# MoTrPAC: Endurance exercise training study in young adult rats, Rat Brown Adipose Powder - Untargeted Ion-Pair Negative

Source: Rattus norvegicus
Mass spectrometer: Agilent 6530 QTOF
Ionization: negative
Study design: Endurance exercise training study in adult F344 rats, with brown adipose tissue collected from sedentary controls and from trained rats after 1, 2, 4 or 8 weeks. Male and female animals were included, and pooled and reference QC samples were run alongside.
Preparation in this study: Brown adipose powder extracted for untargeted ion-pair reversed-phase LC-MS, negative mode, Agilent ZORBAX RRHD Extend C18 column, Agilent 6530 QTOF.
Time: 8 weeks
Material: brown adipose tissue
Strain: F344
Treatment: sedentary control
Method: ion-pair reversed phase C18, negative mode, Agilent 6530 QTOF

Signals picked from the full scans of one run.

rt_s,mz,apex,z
439,255.985,2.8e3,-
440,985.153,1.0e4,1
440,1007.136,7.5e3,1
440,343.970,3.3e3,-
440,235.980,2.3e3,-
441,143.992,8.4e3,-
441,404.048,7.0e3,-
441,383.985,4.0e3,-
441,421.972,4.0e3,-
441,507.977,3.3e3,-
441,645.095,3.2e3,-
441,483.961,2.8e3,-
441,222.953,2.8e3,-
441,558.954,2.3e3,-
442,407.023,8.0e3,1
442,426.027,5.3e3,-
442,237.952,3.7e3,-
442,502.015,2.8e3,-
442,508.031,2.8e3,-
442,385.039,2.5e3,-
442,420.019,2.5e3,-
442,476.962,2.5e3,-
443,316.980,7.8e3,1
443,440.965,5.7e3,-
443,344.027,4.0e3,-
443,258.992,3.2e3,-
444,219.979,8.9e3,-
444,498.985,8.5e3,1
444,425.974,4.5e3,-
444,347.014,3.3e3,-
444,540.969,3.2e3,-
444,364.963,2.7e3,-
444,319.955,2.6e3,-
444,382.991,2.4e3,-
444,279.917,2.2e3,-
445,522.969,4.3e3,-
445,429.013,3.3e3,-
445,604.972,3.0e3,-
445,134.896,2.4e3,-
445,501.959,2.4e3,-
446,545.016,3.4e3,-
446,173.014,3.2e3,-
446,518.954,2.7e3,-
447,305.024,1.1e4,-
447,480.986,7.8e3,1
447,223.021,5.1e3,-
447,392.966,4.9e3,-
447,511.013,2.9e3,-
447,114.935,2.2e3,-
447,576.940,2.2e3,-
448,171.987,5.4e3,-
448,244.999,4.2e3,-
448,450.992,3.8e3,-
448,700.117,2.6e3,-
448,464.988,2.5e3,-
448,368.990,2.3e3,-
448,628.991,2.3e3,-
449,327.001,3.4e3,-
449,622.979,2.7e3,-
449,444.973,2.3e3,-
450,466.990,4.6e3,-
450,442.977,4.4e3,-
450,548.991,3.7e3,-
450,507.001,3.4e3,-
450,385.012,2.2e3,-
451,189.009,7.1e3,-
451,113.023,6.1e3,-
451,342.997,6.0e3,-
451,425.000,5.5e3,-
451,185.007,4.9e3,-
451,349.014,3.9e3,-
451,115.997,3.9e3,-
451,213.003,3.8e3,-
451,157.012,3.6e3,-
451,271.012,3.3e3,-
451,524.975,2.9e3,-
451,384.990,2.9e3,-
451,584.978,2.7e3,-
451,360.975,2.7e3,-
451,542.974,2.4e3,-
451,288.986,2.4e3,-
452,103.004,1.1e4,-
452,339.006,6.0e3,-
452,464.999,5.9e3,-
452,474.970,5.5e3,-
452,439.981,4.5e3,-
452,437.005,4.3e3,-
452,85.028,3.4e3,-
452,606.988,3.2e3,-
452,370.991,3.1e3,-
452,206.981,2.8e3,-
452,476.104,2.7e3,-
452,75.010,2.6e3,-
452,197.007,2.5e3,-
452,362.967,2.4e3,-
452,184.977,2.3e3,-
453,87.010,1.1e4,-
453,459.028,5.3e3,-
453,421.004,3.2e3,-
453,435.088,2.4e3,-
